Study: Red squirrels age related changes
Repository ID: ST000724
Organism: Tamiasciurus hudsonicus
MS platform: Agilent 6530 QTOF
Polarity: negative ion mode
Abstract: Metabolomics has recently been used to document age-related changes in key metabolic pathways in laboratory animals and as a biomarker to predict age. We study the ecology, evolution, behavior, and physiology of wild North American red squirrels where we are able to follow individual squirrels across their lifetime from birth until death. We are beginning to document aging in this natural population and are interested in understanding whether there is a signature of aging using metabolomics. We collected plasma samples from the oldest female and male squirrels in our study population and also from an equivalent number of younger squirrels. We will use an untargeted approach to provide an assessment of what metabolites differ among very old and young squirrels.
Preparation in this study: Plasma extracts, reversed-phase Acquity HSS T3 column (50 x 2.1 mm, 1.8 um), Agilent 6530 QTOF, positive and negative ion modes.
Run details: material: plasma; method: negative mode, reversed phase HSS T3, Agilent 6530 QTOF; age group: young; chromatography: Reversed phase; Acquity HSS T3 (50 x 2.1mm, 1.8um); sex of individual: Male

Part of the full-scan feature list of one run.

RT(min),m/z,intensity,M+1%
16.55,507.226,2.2e3,35
16.57,515.285,2.4e3,-
16.59,331.179,4.2e3,19
16.59,178.977,2.2e3,-
16.60,514.282,5.4e3,-
16.60,530.279,3.4e3,37
16.61,427.196,1.2e4,23
16.62,179.055,2.1e3,-
16.64,431.174,2.5e3,30
16.65,413.216,4.3e3,33
16.65,257.819,2.9e3,-
16.68,437.180,3.9e3,20
16.68,579.243,3.0e3,33
16.69,424.052,4.8e3,23
16.70,321.168,1.0e4,19
16.70,211.134,2.7e3,-
16.71,213.149,2.5e3,16
16.72,229.144,1.3e4,17
16.72,383.143,2.1e3,27
16.74,365.232,6.3e3,26
16.75,195.138,2.6e3,-
16.75,510.267,2.1e3,-
16.75,241.143,2.1e3,-
16.76,495.259,6.7e3,-
16.76,399.231,5.3e3,25
16.76,261.111,2.0e3,-
16.77,401.217,2.7e3,-
16.78,343.195,3.3e3,33
16.78,215.869,1.9e3,-
16.79,288.619,2.5e3,-
16.79,231.159,4.7e3,16
16.80,405.212,5.3e3,19
16.82,637.359,9.4e3,45
16.83,497.271,3.3e3,-
16.83,345.226,3.1e3,25
16.84,547.220,4.5e3,28
16.85,327.215,2.5e3,-
16.86,255.822,3.2e3,12
16.87,323.147,5.8e3,21
16.87,291.136,4.4e3,-
16.88,319.177,2.8e3,-
16.89,257.175,1.4e4,17
16.89,507.226,5.5e3,30
16.89,333.206,4.8e3,17
16.90,427.182,3.4e3,-
16.91,509.256,1.2e4,32
16.91,477.213,1.9e3,39
16.92,653.354,2.7e3,43
16.92,523.225,2.3e3,32
16.93,134.892,2.0e3,-
16.94,329.233,1.2e4,22
16.95,399.157,2.4e3,30
16.95,525.266,2.0e3,-
16.96,514.283,4.4e3,39
16.97,513.269,3.3e3,-
16.98,510.270,2.8e3,-
16.99,415.196,5.1e3,26
16.99,413.213,3.2e3,-
16.99,401.139,6.2e3,21
16.99,415.200,4.3e3,31
17.00,687.360,9.9e3,37
17.00,379.154,6.0e3,24
17.00,709.342,3.4e3,42
17.00,479.153,2.9e3,26
17.01,473.137,2.2e3,30
17.02,530.279,2.6e3,-
17.02,327.216,2.4e3,27
17.02,447.225,2.1e3,-
17.03,231.160,6.0e3,14
17.03,429.207,4.8e3,26
17.03,215.868,2.0e3,-
17.04,347.173,8.1e3,20
17.04,493.245,6.2e3,32
17.06,509.271,9.6e3,32
17.06,637.358,2.1e3,44
17.07,381.227,2.8e3,25
17.08,335.222,5.1e3,28
17.08,407.279,4.9e3,31
17.09,299.185,2.3e3,26
17.10,413.218,1.1e4,26
17.10,495.261,8.2e3,-
17.10,243.076,2.7e3,-
17.10,655.300,2.2e3,48
17.11,405.213,8.5e3,24
17.11,239.129,6.3e3,15
17.11,353.196,5.6e3,24
17.11,321.184,5.0e3,21
17.11,498.287,4.9e3,-
17.12,410.073,3.4e3,37
17.13,391.232,3.6e3,24
17.14,201.149,1.1e4,14
17.14,253.108,7.1e3,-
17.14,500.231,6.3e3,31
17.14,339.217,3.7e3,25
17.15,507.227,4.1e3,31
17.15,410.138,2.3e3,-
17.15,550.323,2.0e3,-
17.16,333.206,3.8e3,24
17.17,345.207,6.4e3,26
17.19,527.282,2.1e3,43
17.21,561.233,2.5e3,36
17.22,385.158,3.0e3,-
17.22,491.229,2.6e3,38
17.22,627.373,1.9e3,46
17.23,215.164,3.1e3,-
17.23,401.135,2.1e3,-
17.24,426.067,9.4e3,20
17.24,274.184,3.5e3,19
17.24,391.174,3.4e3,37
17.24,402.249,2.4e3,-
17.24,391.097,2.3e3,-
17.24,384.127,2.3e3,-
17.24,647.370,2.2e3,32
17.24,381.146,2.0e3,-
17.24,228.160,1.3e4,-
17.24,390.090,3.3e3,-
17.24,229.160,2.3e3,-
17.25,496.273,5.7e3,-
17.25,331.244,3.4e3,22
17.26,331.185,4.3e3,-
17.26,189.095,3.1e3,-
17.27,514.281,9.2e3,-
17.28,511.261,4.3e3,-
17.28,671.293,3.6e3,50
17.28,415.232,3.4e3,28
17.29,651.339,2.5e3,45
17.30,461.220,2.7e3,25
17.31,335.220,2.5e3,-
17.31,255.160,2.1e3,20
17.33,477.249,8.6e3,27
17.33,257.819,2.8e3,-
17.34,514.262,9.6e3,34
17.35,391.231,3.4e3,30
17.36,215.869,2.0e3,-
17.36,255.078,2.0e3,-
17.38,455.193,1.9e3,27
17.39,347.186,3.6e3,28
17.39,495.259,4.0e3,-
17.40,349.201,4.7e3,23
17.42,366.173,4.4e3,-
17.43,497.276,6.5e3,-
17.43,177.164,6.2e3,17
17.44,334.162,5.4e3,-
17.44,231.160,4.7e3,16
17.45,175.023,3.5e3,-
17.46,309.171,8.1e3,25
17.46,511.261,3.0e3,-
17.48,417.212,4.4e3,30
17.49,223.110,1.2e4,13
17.49,311.999,5.2e3,-
17.49,459.224,2.0e3,31
17.49,272.111,2.0e3,-
17.49,523.255,1.0e4,31
17.49,270.056,7.8e3,25
17.49,440.188,6.7e3,-
17.49,317.091,3.9e3,-
17.49,429.203,3.0e3,31
17.49,313.006,3.0e3,-
17.49,428.187,2.5e3,-
17.49,287.059,2.4e3,-
17.49,332.057,2.3e3,-
17.49,399.246,2.0e3,-
17.50,141.128,8.9e3,11
17.50,313.997,4.0e3,-
17.50,465.241,3.1e3,29
17.50,455.215,2.4e3,-
17.51,323.111,3.5e3,15
17.51,413.218,3.3e3,28
17.52,317.233,2.2e3,-
17.52,365.224,2.1e3,-
17.53,653.284,7.2e3,38
17.53,285.207,6.7e3,20
17.53,373.259,2.6e3,-
17.54,391.233,7.6e3,21
17.54,337.237,2.9e3,-
17.55,383.244,2.5e3,-
17.57,415.232,5.8e3,28
17.57,333.206,3.7e3,22
17.57,331.184,2.3e3,-
17.58,329.155,2.4e3,26
17.58,361.166,2.4e3,-
17.59,283.155,3.6e3,-
17.59,241.179,2.3e3,-
17.59,239.165,8.3e3,-
17.59,266.139,2.0e3,23
17.61,388.271,7.4e3,24
17.61,671.292,3.8e3,39
17.63,412.088,8.5e3,42
17.63,423.198,3.7e3,-
17.64,345.182,9.7e3,19
17.64,597.436,5.1e3,38
17.64,387.150,3.3e3,30
17.64,413.172,2.2e3,-
17.64,376.112,3.6e3,40
17.64,370.147,2.0e3,-
17.64,406.124,1.9e3,-
17.65,469.227,1.2e4,31
17.65,483.226,2.6e3,33
17.66,331.247,2.3e3,-
17.67,288.619,3.3e3,39
17.68,541.333,2.2e3,29
17.69,498.287,4.0e3,-
17.69,337.238,3.0e3,31
17.69,509.250,2.2e3,36
17.69,533.239,2.7e3,37
17.69,259.191,2.1e3,-
17.70,201.150,2.2e3,-
17.71,263.071,1.9e3,-
17.73,513.270,4.2e3,-
17.74,207.836,3.5e3,-
17.74,240.161,3.2e3,-
17.75,209.118,2.3e3,-
17.75,441.212,2.2e3,-
17.76,205.840,3.6e3,-
17.77,309.173,3.6e3,-
17.77,257.819,2.4e3,-
17.79,249.149,7.1e3,18
17.79,491.230,4.1e3,29
17.80,563.248,3.2e3,-
17.80,331.190,2.2e3,32
17.82,351.217,3.3e3,22
17.83,243.160,5.4e3,14
17.84,514.284,3.8e3,-
17.84,593.259,2.5e3,32
17.84,293.176,1.1e4,19
17.84,265.145,4.0e3,-
17.84,335.222,3.2e3,-
17.84,134.892,2.2e3,-
17.85,493.245,5.8e3,42
17.86,491.300,6.4e3,35
17.87,346.167,1.9e3,-
17.87,215.869,1.9e3,-
17.88,653.353,4.1e3,39
17.88,331.247,2.6e3,-
17.88,255.822,2.4e3,-
17.89,590.318,4.5e3,33
17.91,415.231,3.1e3,24
17.91,413.217,2.0e3,-
17.92,306.078,3.2e3,-
17.92,329.232,3.0e3,-
17.94,627.207,2.7e3,-
17.94,301.109,2.4e3,-
17.94,511.258,8.8e3,32
17.97,342.211,4.1e3,33
17.98,627.375,6.3e3,40
17.99,199.133,2.4e3,-
18.01,417.198,2.4e3,-
18.03,541.336,9.9e3,30
18.05,513.272,6.8e3,33
18.05,253.145,3.4e3,-
18.05,419.228,2.0e3,25
18.07,350.105,4.4e3,23
18.08,331.248,2.3e3,25
18.10,525.340,2.4e3,33
18.11,695.292,2.8e3,43
18.12,564.339,1.0e4,33
18.13,259.191,8.5e3,16
18.13,655.299,2.9e3,48
18.13,349.201,2.8e3,-
18.14,327.217,4.7e3,26
18.14,395.155,2.7e3,28
18.14,265.142,2.5e3,-
18.17,496.273,7.3e3,50
18.17,329.233,3.8e3,23
18.18,374.255,2.0e3,-
18.19,371.187,2.5e3,27
18.21,301.110,2.7e3,-
18.21,201.150,1.9e3,-
18.22,495.259,4.5e3,-
18.22,178.977,2.0e3,-
18.22,134.892,1.9e3,-
18.24,331.192,4.9e3,25
18.24,511.284,3.2e3,45
18.24,373.259,2.4e3,-
18.24,285.128,5.5e3,-
18.25,483.296,4.5e3,33
18.25,491.230,3.3e3,28
18.26,493.244,4.7e3,32
18.26,361.187,4.0e3,-
18.27,397.188,5.1e3,23
18.29,339.103,1.1e4,24
18.29,281.138,3.2e3,17
18.30,255.160,2.2e3,-
18.30,500.291,2.1e3,-
18.30,724.297,2.0e3,56
18.32,419.230,6.7e3,25
18.32,257.175,4.5e3,-
18.32,405.250,2.2e3,21
18.33,333.204,2.3e3,-
18.34,253.181,8.6e3,14
18.34,511.257,6.1e3,30
18.34,637.359,4.3e3,47
18.35,417.216,2.0e3,-
18.36,651.339,3.6e3,41
18.37,541.338,6.5e3,38
18.38,371.243,7.4e3,23
18.38,239.165,4.0e3,21
18.38,205.840,3.6e3,-
18.38,333.198,2.9e3,-
18.38,693.275,2.5e3,-
18.38,531.308,2.2e3,43
18.39,655.298,2.2e3,58
18.39,471.243,3.7e3,34
18.40,325.201,1.9e3,28
18.41,509.274,6.2e3,34
18.43,660.168,5.2e3,51
18.44,353.195,2.1e3,-
18.44,321.182,2.1e3,-
18.46,710.349,1.9e3,44
18.47,628.314,7.5e3,48
18.47,443.229,3.4e3,-
18.47,267.158,2.6e3,-
18.47,134.888,2.2e3,-
18.49,361.189,5.2e3,28
18.50,345.191,8.3e3,20
18.51,495.259,3.1e3,49
18.51,627.374,2.6e3,-
18.52,497.274,3.0e3,-
18.52,213.149,2.6e3,-
18.53,650.262,3.9e3,42
18.54,574.242,3.3e3,41
18.54,573.246,2.3e3,-
18.55,561.235,1.4e4,33
18.55,491.229,1.4e4,29
18.55,402.286,7.3e3,27
18.55,255.822,3.5e3,-
18.55,289.119,1.9e3,-
18.56,300.200,9.3e3,-
18.56,583.276,8.2e3,40
18.56,160.842,5.9e3,-
18.56,179.180,2.5e3,-
18.56,336.177,2.3e3,-
18.56,301.207,2.0e3,-
18.57,535.128,3.7e3,45
18.57,134.892,2.7e3,-
18.58,871.412,1.3e4,51
18.58,471.183,1.2e4,28
18.58,972.477,8.7e3,57
18.58,162.839,5.5e3,-
18.58,257.819,3.9e3,-
18.58,950.493,3.7e3,57
18.58,197.808,2.5e3,-
18.58,195.812,2.0e3,-
18.58,571.179,2.0e3,-
18.59,503.191,1.1e4,29
18.59,493.162,3.5e3,-
18.60,313.203,5.6e3,-
18.60,229.180,5.2e3,16
18.60,459.202,1.9e3,-
18.60,644.243,3.0e3,61
18.61,572.243,6.6e3,-
18.62,164.836,2.1e3,-
18.62,267.115,1.9e3,-
18.63,637.359,3.5e3,40
18.64,333.204,2.1e3,32
18.65,163.113,2.8e3,-
18.66,651.336,5.9e3,36
18.66,469.226,2.4e3,-
18.68,239.165,3.5e3,19
18.68,283.154,2.2e3,-
18.70,564.238,3.1e3,-
18.70,311.220,2.1e3,-
18.71,496.240,4.1e3,-
18.72,253.180,4.1e3,-
18.72,493.245,3.5e3,46
18.73,405.248,3.6e3,24
18.73,285.207,3.6e3,19
18.74,345.192,1.1e4,23
18.74,419.229,5.4e3,21
18.75,509.253,2.8e3,35
18.75,558.273,2.7e3,44
18.75,289.121,1.9e3,-
18.76,401.181,5.9e3,21
18.76,541.338,5.2e3,34
18.76,463.145,3.8e3,34
18.76,433.188,3.4e3,21
18.76,391.154,2.1e3,-
18.77,321.078,5.6e3,28
18.77,628.312,3.7e3,45
18.77,487.259,2.2e3,34
18.77,336.154,2.0e3,37
18.77,369.171,2.0e3,-
18.78,695.289,5.3e3,44
18.78,468.275,2.2e3,-
18.78,219.847,1.9e3,-
18.79,448.213,4.1e3,39
18.79,255.160,3.5e3,-
18.79,163.897,2.3e3,-
18.80,513.272,6.3e3,-
18.80,269.175,2.5e3,27
18.81,655.366,2.0e3,-
18.82,491.297,2.8e3,29
18.83,626.297,7.0e3,45
18.83,257.175,2.5e3,-
18.84,327.218,8.4e3,23
18.85,239.164,3.6e3,24
18.85,475.287,2.6e3,31
18.85,618.385,2.1e3,41
18.85,207.836,3.3e3,-
18.85,511.256,2.7e3,32
